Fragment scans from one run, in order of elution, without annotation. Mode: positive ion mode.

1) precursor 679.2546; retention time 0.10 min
365.138 | 100 / 337.106 | 50 / 366.137 | 22 / 338.108 | 8 / 622.020 | 2 / 367.144 | 2

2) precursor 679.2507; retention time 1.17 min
365.137 | 100 / 337.105 | 60 / 366.140 | 26 / 338.107 | 12 / 367.142 | 4 / 339.113 | 3

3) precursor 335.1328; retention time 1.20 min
149.060 | 100 / 150.063 | 63 / 105.034 | 33 / 127.037 | 21 / 85.027 | 21 / 146.057 | 14 / 106.036 | 12 / 188.073 | 12 / 103.039 | 10 / 197.012 | 8 / 215.027 | 8 / 128.045 | 6 / 151.066 | 6

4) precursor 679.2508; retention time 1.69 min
365.136 | 100 / 337.104 | 43 / 366.139 | 25 / 338.110 | 14 / 367.146 | 2

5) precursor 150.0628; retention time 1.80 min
105.035 | 100 / 95.049 | 21 / 106.037 | 10 / 77.038 | 6 / 97.007 | 5

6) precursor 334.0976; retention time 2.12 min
149.060 | 100 / 105.033 | 21 / 150.064 | 11 / 215.017 | 3 / 197.007 | 3 / 167.070 | 3 / 151.066 | 2 / 137.060 | 2

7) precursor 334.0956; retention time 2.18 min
149.060 | 100 / 105.034 | 25 / 150.063 | 10 / 197.010 | 3 / 106.035 | 3 / 137.060 | 3

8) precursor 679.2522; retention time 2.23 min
365.136 | 100 / 337.105 | 58 / 366.140 | 19 / 338.109 | 12 / 367.148 | 3 / 365.076 | 3

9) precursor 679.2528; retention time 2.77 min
365.137 | 100 / 337.105 | 56 / 366.142 | 22 / 338.111 | 11 / 367.143 | 4 / 365.066 | 2

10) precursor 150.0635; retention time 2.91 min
105.035 | 100 / 95.049 | 22 / 77.037 | 13 / 106.048 | 4

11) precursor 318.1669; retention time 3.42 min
149.060 | 100 / 150.066 | 65 / 105.034 | 48 / 252.196 | 35 / 270.208 | 34 / 181.051 | 18 / 106.037 | 13 / 151.066 | 10 / 215.024 | 9 / 315.659 | 8 / 253.200 | 8 / 237.031 | 8 / 91.055 | 7 / 210.152 | 7

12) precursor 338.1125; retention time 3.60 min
338.111 | 100 / 321.221 | 30 / 149.064 | 28 / 215.022 | 23 / 181.056 | 21 / 336.221 | 20 / 133.085 | 16 / 182.788 | 16

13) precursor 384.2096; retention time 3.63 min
384.210 | 100 / 381.701 | 12 / 381.201 | 9 / 251.086 | 8 / 133.088 | 8 / 245.070 | 7 / 89.056 | 7 / 277.100 | 5 / 181.054 | 5 / 382.205 | 5 / 207.061 | 4 / 144.080 | 4

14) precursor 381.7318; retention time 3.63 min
89.059 | 100 / 133.088 | 84 / 277.104 | 80 / 359.190 | 79 / 251.088 | 69 / 177.113 | 65 / 233.073 | 52 / 321.127 | 40 / 207.061 | 40 / 218.099 | 37 / 379.215 | 37 / 271.148 | 36 / 267.121 | 33 / 163.029 | 32

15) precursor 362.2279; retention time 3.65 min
163.078 | 100 / 345.187 | 88 / 105.034 | 83 / 233.094 | 51 / 167.076 | 22 / 73.030 | 19 / 133.089 | 18 / 346.186 | 14 / 89.063 | 13 / 106.038 | 12 / 247.107 | 12 / 247.087 | 12 / 251.210 | 10 / 347.198 | 10

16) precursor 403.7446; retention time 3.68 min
133.088 | 100 / 89.060 | 61 / 251.084 | 35 / 233.077 | 26 / 277.097 | 26 / 381.200 | 25 / 177.118 | 23 / 321.128 | 22 / 240.117 | 20 / 144.078 | 17 / 227.108 | 16 / 262.132 | 15 / 196.087 | 14 / 167.072 | 12

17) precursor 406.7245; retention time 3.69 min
406.725 | 100 / 133.088 | 20 / 404.220 | 20 / 89.060 | 16 / 177.116 | 14 / 215.026 | 13 / 403.713 | 13 / 149.059 | 10 / 167.074 | 8 / 285.070 | 7 / 252.088 | 7 / 144.082 | 7 / 181.052 | 7 / 233.076 | 7

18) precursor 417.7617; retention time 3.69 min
149.062 | 100 / 167.072 | 45 / 233.081 | 30 / 211.101 | 26 / 105.033 | 14 / 247.087 | 12 / 181.054 | 8 / 285.073 | 8 / 173.066 | 8 / 153.058 | 7 / 267.056 | 7 / 150.065 | 7 / 183.067 | 7 / 161.061 | 7

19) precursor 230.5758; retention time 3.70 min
105.034 | 100 / 215.026 | 88 / 197.016 | 61 / 149.062 | 58 / 179.004 | 35 / 160.992 | 17 / 150.066 | 12 / 216.029 | 9 / 95.049 | 9 / 198.017 | 8 / 106.038 | 7 / 77.038 | 6 / 163.031 | 6 / 180.009 | 4

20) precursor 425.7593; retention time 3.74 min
133.087 | 100 / 89.060 | 54 / 177.115 | 45 / 251.083 | 40 / 144.078 | 31 / 277.100 | 27 / 403.217 | 25 / 233.077 | 24 / 240.119 | 22 / 196.087 | 19 / 218.099 | 18 / 124.082 | 18 / 423.179 | 17 / 306.157 | 15

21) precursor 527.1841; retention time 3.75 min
181.052 | 100 / 185.084 | 22 / 182.056 | 11 / 153.057 | 10 / 199.063 | 5 / 325.097 | 5 / 155.072 | 3 / 343.108 | 3 / 154.063 | 3 / 140.048 | 2 / 186.088 | 2

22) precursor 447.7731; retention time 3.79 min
133.087 | 100 / 89.060 | 80 / 177.116 | 43 / 144.080 | 41 / 234.085 | 37 / 233.081 | 36 / 235.089 | 28 / 277.101 | 22 / 425.227 | 20 / 218.102 | 16 / 166.093 | 15 / 251.085 | 14 / 102.070 | 14 / 425.729 | 12

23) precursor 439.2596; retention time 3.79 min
233.082 | 100 / 133.087 | 21 / 89.060 | 16 / 177.116 | 11 / 234.084 | 5 / 102.068 | 4 / 437.251 | 4 / 124.083 | 4 / 87.045 | 4 / 166.092 | 3 / 334.095 | 3 / 134.092 | 3 / 301.102 | 2 / 181.054 | 2

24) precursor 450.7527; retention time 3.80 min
450.753 | 100 / 133.089 | 32 / 89.060 | 29 / 447.744 | 28 / 177.116 | 15 / 448.243 | 10 / 449.239 | 9 / 149.063 | 6 / 181.051 | 5 / 233.078 | 5 / 425.731 | 5 / 166.092 | 4 / 178.118 | 4 / 301.100 | 4

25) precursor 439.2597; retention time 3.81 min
233.081 | 100 / 133.087 | 41 / 89.061 | 28 / 437.257 | 20 / 177.116 | 18 / 181.053 | 16 / 144.084 | 10 / 149.065 | 7 / 301.102 | 7 / 193.093 | 6 / 215.024 | 6 / 229.076 | 6 / 267.133 | 6 / 267.055 | 5

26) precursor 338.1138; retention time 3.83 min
338.114 | 100 / 321.219 | 76 / 105.035 | 33 / 215.027 | 31 / 195.034 | 19 / 318.209 | 18 / 181.053 | 17 / 149.058 | 16

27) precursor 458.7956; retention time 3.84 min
133.088 | 100 / 89.061 | 75 / 177.115 | 32 / 233.081 | 16 / 124.084 | 15 / 221.142 | 14 / 102.070 | 13 / 251.165 | 11 / 249.154 | 10 / 232.070 | 10 / 144.080 | 10 / 87.037 | 7 / 133.058 | 7 / 134.090 | 6

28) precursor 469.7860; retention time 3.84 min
133.088 | 100 / 177.114 | 37 / 89.060 | 37 / 144.079 | 22 / 447.242 | 18 / 124.084 | 13 / 221.141 | 10 / 277.099 | 9 / 166.092 | 9 / 251.088 | 8 / 240.122 | 7 / 102.067 | 7 / 303.116 | 7 / 249.119 | 7

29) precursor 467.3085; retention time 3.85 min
133.087 | 100 / 89.059 | 59 / 177.113 | 39 / 465.258 | 24 / 144.077 | 21 / 166.094 | 18 / 221.140 | 18 / 277.103 | 17 / 447.239 | 17 / 188.107 | 16 / 124.084 | 14 / 233.076 | 14 / 149.061 | 14 / 251.082 | 11

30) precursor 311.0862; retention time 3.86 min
156.079 | 100 / 156.014 | 40 / 108.045 | 34 / 311.086 | 19 / 92.051 | 17 / 245.108 | 12 / 154.063 | 11 / 155.071 | 8 / 218.026 | 8 / 173.062 | 8 / 157.083 | 7 / 149.062 | 5 / 141.055 | 5 / 230.083 | 4

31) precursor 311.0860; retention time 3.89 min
156.080 | 100 / 108.046 | 40 / 156.014 | 40 / 92.050 | 19 / 311.086 | 16 / 245.107 | 13 / 149.062 | 12 / 154.064 | 11 / 155.071 | 9 / 218.026 | 8 / 173.062 | 8 / 105.035 | 7 / 157.081 | 6 / 230.084 | 4

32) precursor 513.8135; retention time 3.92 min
133.088 | 100 / 177.115 | 47 / 89.060 | 46 / 144.078 | 31 / 221.142 | 17 / 166.094 | 15 / 188.105 | 8 / 134.089 | 8 / 155.102 | 7 / 178.118 | 7 / 124.081 | 7 / 240.118 | 6 / 277.102 | 6 / 218.099 | 6

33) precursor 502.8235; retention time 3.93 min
133.088 | 100 / 89.060 | 67 / 177.116 | 45 / 155.102 | 16 / 124.083 | 16 / 102.070 | 13 / 221.141 | 12 / 144.081 | 9 / 134.094 | 8 / 166.093 | 7 / 131.072 | 6 / 199.132 | 6 / 337.115 | 6 / 243.124 | 5

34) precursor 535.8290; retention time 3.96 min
133.087 | 100 / 89.061 | 60 / 177.115 | 59 / 144.080 | 48 / 166.093 | 22 / 221.142 | 22 / 188.108 | 17 / 124.082 | 12 / 102.069 | 11 / 337.109 | 11 / 155.104 | 8 / 240.115 | 7 / 131.070 | 7 / 347.169 | 6

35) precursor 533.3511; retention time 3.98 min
133.088 | 100 / 89.060 | 59 / 177.116 | 58 / 144.079 | 24 / 166.093 | 19 / 221.144 | 18 / 102.068 | 18 / 124.081 | 15 / 337.118 | 12 / 155.101 | 12 / 531.285 | 11 / 240.119 | 10 / 249.119 | 9 / 277.106 | 8

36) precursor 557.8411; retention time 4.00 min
133.088 | 100 / 89.060 | 62 / 177.116 | 62 / 144.079 | 42 / 277.101 | 27 / 166.092 | 21 / 259.092 | 20 / 221.144 | 18 / 124.083 | 18 / 102.068 | 15 / 134.092 | 10 / 555.197 | 8 / 199.130 | 7 / 155.103 | 7

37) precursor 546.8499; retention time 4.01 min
337.111 | 100 / 133.088 | 38 / 338.114 | 22 / 177.115 | 18 / 89.061 | 15 / 233.083 | 13 / 102.069 | 6 / 144.080 | 6 / 124.084 | 5 / 87.045 | 5 / 146.096 | 4 / 155.102 | 4 / 221.144 | 3 / 339.119 | 3

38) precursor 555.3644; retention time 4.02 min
133.087 | 100 / 177.116 | 54 / 89.061 | 53 / 277.102 | 35 / 144.080 | 32 / 221.143 | 25 / 188.107 | 17 / 102.069 | 16 / 259.091 | 13 / 146.096 | 11 / 166.093 | 11 / 124.083 | 10 / 371.086 | 9 / 325.114 | 9

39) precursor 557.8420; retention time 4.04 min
133.088 | 100 / 89.060 | 59 / 177.116 | 57 / 144.078 | 31 / 102.070 | 27 / 166.092 | 17 / 146.097 | 17 / 124.085 | 15 / 155.101 | 13 / 80.052 | 13 / 337.109 | 12 / 259.089 | 11 / 221.142 | 10 / 277.100 | 7

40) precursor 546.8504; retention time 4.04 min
337.111 | 100 / 338.114 | 25 / 233.083 | 18 / 133.088 | 15 / 177.115 | 9 / 89.060 | 6 / 144.076 | 3 / 339.116 | 3 / 146.096 | 3 / 178.121 | 3 / 234.088 | 3 / 124.084 | 2

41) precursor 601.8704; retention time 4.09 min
133.088 | 100 / 177.117 | 55 / 89.062 | 52 / 144.080 | 30 / 166.093 | 24 / 146.098 | 23 / 188.108 | 19 / 407.060 | 16 / 365.143 | 16 / 221.140 | 14 / 102.069 | 14 / 124.083 | 13 / 337.114 | 13 / 155.105 | 12

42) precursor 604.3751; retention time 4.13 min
133.089 | 100 / 337.112 | 69 / 89.061 | 65 / 177.117 | 52 / 365.143 | 45 / 124.085 | 28 / 102.072 | 28 / 602.342 | 28 / 293.180 | 27 / 144.079 | 27 / 601.330 | 26 / 155.103 | 25 / 146.095 | 25 / 601.840 | 24

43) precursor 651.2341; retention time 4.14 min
337.112 | 100 / 338.116 | 19 / 648.373 | 11 / 648.876 | 8 / 649.375 | 3 / 339.118 | 3

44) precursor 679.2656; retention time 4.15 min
365.144 | 100 / 337.111 | 48 / 366.147 | 22 / 338.113 | 9 / 369.231 | 3 / 367.148 | 2 / 367.215 | 2

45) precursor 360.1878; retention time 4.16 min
163.079 | 100 / 105.035 | 73 / 164.084 | 7 / 121.069 | 6 / 106.039 | 5 / 153.092 | 5

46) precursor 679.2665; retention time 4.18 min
365.144 | 100 / 337.111 | 51 / 366.147 | 21 / 338.114 | 12 / 365.199 | 4 / 367.149 | 3

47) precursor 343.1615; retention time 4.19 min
105.035 | 100 / 163.078 | 85 / 181.053 | 16 / 164.079 | 10 / 285.070 | 5 / 153.059 | 4

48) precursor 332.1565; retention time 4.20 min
149.062 | 100 / 105.035 | 18 / 150.066 | 11 / 106.038 | 3

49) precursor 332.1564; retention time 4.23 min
149.062 | 100 / 105.035 | 23 / 150.066 | 11

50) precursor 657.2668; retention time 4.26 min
181.052 | 100 / 343.105 | 14 / 182.057 | 11 / 337.115 | 11 / 199.068 | 8 / 339.116 | 6 / 149.062 | 5 / 338.110 | 5 / 340.118 | 5 / 155.073 | 4 / 107.049 | 4 / 283.089 | 3 / 133.066 | 3

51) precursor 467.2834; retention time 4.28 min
139.052 | 100 / 467.282 | 71 / 449.273 | 19 / 465.271 | 16 / 121.039 | 14 / 465.304 | 12 / 140.056 | 11 / 464.310 | 8 / 293.218 | 8 / 465.222 | 7 / 464.277 | 6 / 137.097 | 5 / 450.282 | 5 / 275.205 | 5

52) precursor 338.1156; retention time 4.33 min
338.117 | 100 / 336.193 | 94 / 335.192 | 30 / 105.032 | 29 / 336.260 | 23 / 271.093 | 22 / 120.081 | 20

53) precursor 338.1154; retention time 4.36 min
338.115 | 100 / 336.194 | 49 / 335.191 | 26

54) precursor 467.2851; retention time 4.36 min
139.053 | 100 / 467.285 | 83 / 465.267 | 24 / 449.276 | 17 / 121.043 | 12 / 450.275 | 10 / 140.055 | 10 / 125.098 | 7 / 293.216 | 7 / 193.127 | 6 / 139.111 | 5 / 464.286 | 5 / 186.041 | 4 / 211.135 | 4

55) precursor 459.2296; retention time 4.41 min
459.230 | 100 / 397.228 | 11 / 457.243 | 10 / 233.077 | 9 / 261.119 | 6 / 125.093 | 5 / 411.224 | 5 / 398.232 | 4

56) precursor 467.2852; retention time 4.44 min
139.052 | 100 / 467.284 | 76 / 261.116 | 20 / 465.268 | 16 / 449.273 | 15 / 140.056 | 9 / 233.080 | 9 / 464.274 | 7 / 215.025 | 6 / 193.127 | 6 / 121.040 | 6 / 211.137 | 6 / 149.101 | 6 / 151.119 | 5

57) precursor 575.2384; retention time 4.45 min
337.112 | 100 / 261.115 | 31 / 338.116 | 19 / 365.145 | 6 / 262.117 | 5 / 339.119 | 2

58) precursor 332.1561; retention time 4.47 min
149.063 | 100 / 105.035 | 22 / 150.066 | 12 / 144.143 | 3 / 184.139 | 2 / 215.025 | 2

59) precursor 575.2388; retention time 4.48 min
337.111 | 100 / 261.115 | 30 / 338.116 | 22 / 365.144 | 17 / 367.182 | 7 / 262.120 | 4 / 366.145 | 4 / 385.193 | 4 / 339.118 | 3 / 149.059 | 3 / 386.201 | 2 / 247.088 | 2

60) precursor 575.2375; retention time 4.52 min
337.112 | 100 / 261.115 | 39 / 338.115 | 21 / 262.118 | 6 / 339.117 | 3

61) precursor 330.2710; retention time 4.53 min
149.062 | 100 / 105.035 | 29 / 158.158 | 12 / 150.067 | 5 / 253.022 | 2

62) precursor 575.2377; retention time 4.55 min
337.112 | 100 / 261.115 | 40 / 338.116 | 21 / 262.119 | 7 / 339.118 | 2

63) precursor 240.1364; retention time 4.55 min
105.035 | 100 / 163.078 | 22 / 106.038 | 10 / 95.050 | 5 / 164.083 | 3 / 77.039 | 2

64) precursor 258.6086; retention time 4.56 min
105.035 | 100 / 163.079 | 42 / 215.027 | 18 / 106.038 | 16 / 197.016 | 11 / 164.082 | 7 / 179.004 | 6 / 95.050 | 5 / 160.994 | 3

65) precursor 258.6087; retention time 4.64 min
105.035 | 100 / 215.028 | 57 / 197.016 | 52 / 163.078 | 38 / 179.005 | 26 / 106.038 | 16 / 160.995 | 15 / 216.031 | 8 / 198.021 | 4 / 191.062 | 4 / 164.081 | 4 / 95.050 | 3 / 115.010 | 3 / 131.004 | 3

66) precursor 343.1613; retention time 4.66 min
105.035 | 100 / 163.079 | 94 / 164.082 | 13 / 197.018 | 8 / 269.112 | 7 / 109.103 | 6 / 106.041 | 5 / 287.120 | 5 / 215.027 | 5

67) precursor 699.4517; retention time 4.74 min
369.203 | 100 / 387.214 | 96 / 388.219 | 23 / 370.207 | 20 / 699.451 | 17 / 353.237 | 11 / 367.215 | 6 / 247.092 | 5 / 351.193 | 5 / 371.208 | 4 / 385.198 | 4 / 389.213 | 2 / 369.104 | 2 / 366.148 | 2

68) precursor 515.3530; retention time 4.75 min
387.215 | 100 / 369.203 | 77 / 388.217 | 20 / 351.191 | 18 / 370.206 | 16 / 247.091 | 13 / 261.111 | 12 / 277.220 | 10 / 229.082 | 9 / 109.104 | 8 / 155.109 | 6 / 352.197 | 6 / 287.125 | 6 / 262.157 | 6

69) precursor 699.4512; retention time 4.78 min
387.213 | 100 / 369.203 | 71 / 388.219 | 20 / 370.207 | 16 / 353.240 | 14 / 699.448 | 11 / 367.213 | 10 / 385.197 | 8 / 367.187 | 7 / 247.090 | 4 / 371.207 | 3 / 351.188 | 3 / 389.222 | 3 / 365.144 | 3

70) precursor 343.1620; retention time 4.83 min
105.035 | 100 / 163.078 | 94 / 106.038 | 11 / 164.079 | 8 / 215.028 | 8 / 149.063 | 5

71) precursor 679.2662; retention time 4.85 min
365.144 | 100 / 337.112 | 50 / 366.147 | 24 / 338.117 | 9 / 351.219 | 4 / 367.153 | 3 / 367.214 | 2

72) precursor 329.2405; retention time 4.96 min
149.063 | 100 / 105.036 | 29 / 293.218 | 21 / 139.115 | 20 / 157.126 | 12 / 109.104 | 9 / 193.126 | 7 / 211.137 | 7 / 131.089 | 5 / 163.117 | 5 / 105.073 | 5 / 93.071 | 5 / 173.120 | 4 / 275.204 | 4

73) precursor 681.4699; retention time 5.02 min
353.238 | 100 / 365.144 | 43 / 337.112 | 26 / 351.222 | 24 / 354.242 | 18 / 387.215 | 18 / 366.147 | 11 / 338.117 | 5 / 352.225 | 5 / 369.202 | 4 / 388.218 | 4 / 247.091 | 3 / 285.105 | 3 / 355.243 | 2

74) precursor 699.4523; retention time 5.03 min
387.215 | 100 / 388.217 | 21 / 369.205 | 16 / 699.451 | 13 / 697.435 | 9 / 353.238 | 9 / 247.090 | 7 / 370.206 | 5 / 389.215 | 5 / 385.197 | 5 / 367.217 | 4 / 354.238 | 3 / 285.108 | 3 / 367.180 | 3

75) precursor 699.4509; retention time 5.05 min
387.215 | 100 / 388.218 | 19 / 369.202 | 18 / 699.449 | 13 / 353.237 | 11 / 697.439 | 6 / 385.199 | 4 / 367.220 | 4 / 370.208 | 4 / 247.090 | 4 / 351.189 | 3 / 367.190 | 3 / 405.226 | 3 / 354.243 | 2

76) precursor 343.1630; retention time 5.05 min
105.036 | 100 / 163.080 | 92 / 247.091 | 20 / 164.083 | 14 / 217.087 | 8 / 229.080 | 8 / 293.219 | 7 / 211.137 | 7 / 209.075 | 6 / 215.025 | 5

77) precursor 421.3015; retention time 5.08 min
421.305 | 100 / 419.285 | 22 / 403.290 | 18 / 419.244 | 16 / 180.996 | 6 / 404.290 | 4 / 247.085 | 4

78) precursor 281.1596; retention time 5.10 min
211.080 | 100 / 133.067 | 44 / 199.082 | 37 / 107.050 | 21 / 212.086 | 18 / 117.070 | 16 / 131.088 | 13 / 147.083 | 13 / 197.060 | 12 / 281.158 | 12 / 129.070 | 11 / 131.052 | 11 / 109.030 | 10 / 183.084 | 10

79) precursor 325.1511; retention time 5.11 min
267.107 | 100 / 213.095 | 35 / 268.111 | 18 / 215.030 | 14 / 198.072 | 11 / 235.081 | 9 / 325.150 | 9 / 255.108 | 9 / 197.016 | 7 / 223.089 | 6 / 236.085 | 5 / 85.064 | 5 / 125.062 | 5 / 105.034 | 5

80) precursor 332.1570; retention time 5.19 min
149.063 | 100 / 105.035 | 22 / 150.067 | 12 / 165.058 | 3 / 106.036 | 2

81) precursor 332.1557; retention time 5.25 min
149.063 | 100 / 105.035 | 23 / 165.057 | 11 / 150.066 | 10 / 121.032 | 5 / 106.037 | 2

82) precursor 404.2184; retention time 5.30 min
105.072 | 100 / 121.066 | 70 / 93.073 | 17 / 129.056 | 14 / 147.070 | 11 / 111.047 | 10 / 122.070 | 9 / 105.045 | 8 / 267.132 | 6 / 91.054 | 5 / 106.076 | 5 / 99.045 | 5 / 131.087 | 5 / 203.014 | 4

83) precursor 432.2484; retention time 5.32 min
105.072 | 100 / 121.068 | 57 / 139.052 | 12 / 147.069 | 11 / 129.058 | 11 / 267.128 | 9 / 106.078 | 7 / 121.045 | 7 / 93.072 | 6 / 122.072 | 6 / 125.102 | 6 / 387.194 | 6 / 85.031 | 5 / 430.294 | 5

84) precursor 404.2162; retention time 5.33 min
105.071 | 100 / 121.067 | 83 / 93.072 | 18 / 129.057 | 15 / 111.046 | 8 / 106.076 | 7 / 99.046 | 6 / 91.056 | 6 / 122.070 | 6 / 85.030 | 6 / 119.051 | 5 / 383.183 | 5 / 83.051 | 5 / 203.027 | 4

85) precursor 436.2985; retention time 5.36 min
139.053 | 100 / 436.297 | 14 / 121.042 | 13 / 417.282 | 8 / 140.056 | 7 / 125.098 | 6 / 97.103 | 4 / 127.114 | 3 / 135.119 | 2 / 109.103 | 2

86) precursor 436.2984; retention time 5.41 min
139.053 | 100 / 436.297 | 17 / 121.041 | 16 / 417.282 | 9 / 140.060 | 6 / 434.345 | 4 / 433.272 | 4 / 433.309 | 3 / 125.100 | 3 / 127.117 | 3 / 135.120 | 3 / 418.293 | 3 / 109.104 | 3 / 97.104 | 3

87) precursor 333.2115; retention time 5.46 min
149.063 | 100 / 105.036 | 20 / 150.066 | 12 / 333.211 | 10 / 331.172 | 3 / 106.039 | 2 / 109.103 | 2 / 283.125 | 2

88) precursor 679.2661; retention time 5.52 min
365.145 | 100 / 337.113 | 40 / 366.149 | 20 / 385.196 | 12 / 338.114 | 8 / 367.187 | 5 / 351.177 | 5 / 335.227 | 4 / 369.184 | 4 / 389.231 | 3 / 371.211 | 3 / 347.136 | 3 / 387.216 | 3 / 409.176 | 3

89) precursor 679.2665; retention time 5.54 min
365.145 | 100 / 337.111 | 48 / 366.147 | 23 / 385.199 | 11 / 338.117 | 9 / 351.172 | 4 / 367.188 | 4 / 367.150 | 4 / 409.169 | 4 / 387.208 | 3 / 677.432 | 2 / 386.199 | 2 / 349.178 | 2 / 369.199 | 2

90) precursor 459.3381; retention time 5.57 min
459.338 | 100 / 456.287 | 18 / 457.290 | 17 / 457.321 | 11 / 151.117 | 4

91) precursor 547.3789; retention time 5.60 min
337.112 | 100 / 545.359 | 38 / 433.301 | 21 / 338.115 | 18 / 233.085 | 17 / 431.286 | 13 / 335.230 | 9 / 475.307 | 8 / 489.313 | 6 / 487.317 | 5

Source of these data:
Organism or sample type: Homo sapiens
Mass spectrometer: maXis
Preparation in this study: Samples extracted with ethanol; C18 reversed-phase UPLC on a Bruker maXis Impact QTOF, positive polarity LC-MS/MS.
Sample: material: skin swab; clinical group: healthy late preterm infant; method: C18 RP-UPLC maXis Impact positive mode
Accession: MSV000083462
